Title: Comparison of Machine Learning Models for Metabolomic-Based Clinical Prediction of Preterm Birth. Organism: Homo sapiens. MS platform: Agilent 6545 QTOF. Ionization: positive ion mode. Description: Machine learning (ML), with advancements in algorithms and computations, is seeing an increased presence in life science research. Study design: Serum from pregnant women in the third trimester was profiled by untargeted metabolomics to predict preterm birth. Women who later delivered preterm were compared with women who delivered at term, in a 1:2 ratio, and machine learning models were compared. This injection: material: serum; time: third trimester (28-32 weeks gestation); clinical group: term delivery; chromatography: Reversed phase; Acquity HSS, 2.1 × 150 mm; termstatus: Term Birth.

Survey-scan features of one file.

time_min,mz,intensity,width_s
0.73,84.011,5.3e2,3
0.73,100.024,5.3e2,3
0.75,126.998,7.7e2,3
0.75,66.018,5.8e2,3
0.75,73.532,3.3e3,3
0.75,82.014,2.7e3,3
0.75,157.083,1.4e3,13
0.75,128.019,8.5e2,4
0.75,74.032,7.0e2,3
0.75,74.531,6.8e2,3
0.76,151.035,2.3e3,3
0.76,130.086,2.7e3,2
0.76,295.149,8.6e2,2
0.76,146.081,7.3e2,2
0.76,471.217,6.2e2,1
0.76,68.982,4.9e2,3
0.77,291.155,1.1e3,2
0.78,331.147,2.1e3,3
0.78,220.934,9.9e2,2
0.78,310.186,6.6e2,2
0.78,204.956,6.5e2,2
0.78,288.921,1.2e3,3
0.79,272.944,1.0e3,2
0.80,424.895,4.8e2,3
0.80,189.160,9.6e2,4
0.80,170.093,5.9e2,4
0.80,608.873,5.1e2,3
0.81,156.077,1.2e3,4
0.81,169.094,8.7e2,4
0.81,353.128,1.7e3,3
0.81,212.040,6.0e2,4
0.81,287.070,4.5e2,2
0.81,744.846,4.5e2,2
0.82,327.051,1.9e3,3
0.82,668.868,1.2e3,2
0.82,489.103,8.8e2,3
0.82,872.828,6.6e2,2
0.82,421.115,6.5e2,3
0.82,259.064,6.3e2,3
0.82,940.816,4.8e2,2
0.82,906.823,3.0e3,2
0.82,974.810,2.0e3,2
0.82,736.855,1.0e3,2
0.82,804.841,7.5e2,2
0.82,446.886,7.3e2,2
0.82,600.880,6.8e2,2
0.82,200.041,5.7e2,3
0.82,310.912,5.6e2,3
0.83,448.179,1.4e3,1
0.83,378.899,7.1e2,3
0.84,221.018,2.8e3,4
0.84,488.871,2.3e3,2
0.84,484.053,2.2e3,3
0.84,556.858,2.1e3,1
0.84,624.846,1.7e3,1
0.84,692.832,1.7e3,1
0.84,552.039,8.2e2,2
0.84,420.884,3.4e3,2
0.84,352.896,3.1e3,1
0.84,284.909,9.9e2,2
0.84,553.167,8.8e2,2
0.84,546.829,7.6e2,1
0.84,354.894,6.7e2,2
0.85,410.855,1.2e3,2
0.85,342.868,9.3e2,2
0.85,478.842,9.1e2,1
0.85,412.852,8.3e2,2
0.85,232.896,7.6e2,2
0.86,402.823,5.4e2,2
0.86,276.877,4.8e2,2
0.86,344.864,4.7e2,1
0.86,468.814,4.5e2,1
0.86,364.053,8.0e2,3
0.86,400.826,5.4e2,2
0.87,274.880,5.7e2,2
0.87,206.894,1.9e3,3
0.87,208.891,1.0e3,3
0.87,264.852,5.2e2,2
0.88,266.849,5.2e2,2
0.89,137.071,2.7e3,10
0.89,287.243,4.7e2,2
0.90,383.115,2.4e3,8
0.91,193.155,1.8e3,2
0.91,150.112,1.2e3,7
0.91,219.026,1.0e3,6
0.91,151.144,7.4e2,2
0.91,494.841,6.3e2,5
0.91,189.134,5.9e2,2
0.91,490.651,5.6e2,3
0.91,254.823,1.8e3,4
0.91,156.042,8.5e2,4
0.91,378.924,6.9e2,7
0.91,312.781,6.7e2,3
0.91,200.859,5.1e2,4
0.91,249.107,4.8e2,3
0.92,256.821,2.6e3,4
0.92,198.862,1.5e3,4
0.92,372.736,1.1e3,4
0.92,430.695,8.9e2,4
0.92,374.733,8.8e2,4
